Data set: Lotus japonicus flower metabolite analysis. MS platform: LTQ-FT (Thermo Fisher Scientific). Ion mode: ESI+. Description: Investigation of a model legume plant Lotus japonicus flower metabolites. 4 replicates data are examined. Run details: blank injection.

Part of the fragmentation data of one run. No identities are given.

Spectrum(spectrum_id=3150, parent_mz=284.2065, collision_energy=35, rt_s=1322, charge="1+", Mz=np.array([239.1076,240.2297]), intensity=np.array([1.00,0.08]))

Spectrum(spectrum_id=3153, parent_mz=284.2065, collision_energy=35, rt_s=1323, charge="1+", Mz=np.array([239.1542,240.2604]), intensity=np.array([1.00,0.06]))

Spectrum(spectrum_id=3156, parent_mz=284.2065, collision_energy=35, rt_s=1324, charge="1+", Mz=np.array([239.0657,240.1250]), intensity=np.array([1.00,0.07]))

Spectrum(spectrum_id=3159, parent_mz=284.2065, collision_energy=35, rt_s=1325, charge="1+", Mz=np.array([239.1389,240.1689]), intensity=np.array([1.00,0.05]))

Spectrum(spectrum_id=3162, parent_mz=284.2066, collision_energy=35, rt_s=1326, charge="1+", Mz=np.array([239.1136,240.1812]), intensity=np.array([1.00,0.08]))

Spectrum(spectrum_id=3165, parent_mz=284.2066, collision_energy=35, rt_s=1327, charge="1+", Mz=np.array([239.1030,240.0973]), intensity=np.array([1.00,0.06]))

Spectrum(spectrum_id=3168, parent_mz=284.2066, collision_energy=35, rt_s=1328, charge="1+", Mz=np.array([239.1241,240.1918]), intensity=np.array([1.00,0.07]))

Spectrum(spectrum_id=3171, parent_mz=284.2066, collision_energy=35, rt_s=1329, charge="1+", Mz=np.array([239.1089,240.1337]), intensity=np.array([1.00,0.08]))

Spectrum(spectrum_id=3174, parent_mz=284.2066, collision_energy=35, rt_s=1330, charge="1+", Mz=np.array([239.0907,240.1107]), intensity=np.array([1.00,0.08]))

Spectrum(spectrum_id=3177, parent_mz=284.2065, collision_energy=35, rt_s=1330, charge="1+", Mz=np.array([239.0938,240.0747]), intensity=np.array([1.00,0.08]))

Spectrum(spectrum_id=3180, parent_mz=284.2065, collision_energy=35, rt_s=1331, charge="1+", Mz=np.array([239.1171,240.2094]), intensity=np.array([1.00,0.05]))

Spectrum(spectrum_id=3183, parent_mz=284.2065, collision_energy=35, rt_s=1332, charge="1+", Mz=np.array([239.1022,240.2018]), intensity=np.array([1.00,0.09]))
